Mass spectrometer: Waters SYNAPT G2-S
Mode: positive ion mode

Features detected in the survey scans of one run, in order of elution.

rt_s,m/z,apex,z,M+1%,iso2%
1601,663.888,4.5e2,2,60,-
1601,620.361,3.9e2,-,-,-
1601,672.414,5.7e2,-,-,-
1601,437.258,5.5e2,-,-,-
1601,138.092,4.0e2,-,-,-
1601,279.090,4.0e2,-,-,-
1601,422.912,3.5e2,-,-,-
1601,169.133,3.4e2,-,-,-
1601,463.953,4.5e2,-,-,-
1601,555.989,3.2e2,-,-,-
1601,463.276,4.7e2,-,-,-
1601,413.266,3.9e2,-,-,-
1602,694.424,8.4e2,1,29,-
1602,541.651,4.0e2,-,-,-
1602,458.270,3.7e2,-,-,-
1602,650.392,8.1e2,-,-,-
1602,685.908,3.2e2,-,-,-
1603,383.957,3.6e2,-,-,-
1603,575.433,7.5e2,-,-,-
1603,628.377,7.0e2,-,-,-
1603,457.936,4.5e2,-,-,-
1603,173.079,3.8e2,-,-,-
1603,451.930,9.4e2,3,83,-
1603,673.409,4.3e2,-,-,-
1603,664.387,4.3e2,-,-,-
1603,279.092,5.6e2,-,-,-
1603,448.940,3.8e2,-,-,-
1603,664.393,5.7e2,-,-,-
1603,458.274,5.2e2,1,22,-
1605,452.268,9.3e2,-,-,-
1605,161.096,3.8e2,-,-,-
1605,171.149,5.1e2,-,-,-
1605,443.262,5.1e2,-,-,-
1605,110.009,4.4e2,-,-,-
1605,575.427,5.6e2,1,42,-
1605,123.081,5.4e2,-,-,-
1606,422.918,4.6e2,-,-,-
1606,628.372,3.1e2,-,-,-
1606,463.282,9.4e2,3,61,-
1606,463.613,9.4e2,-,-,-
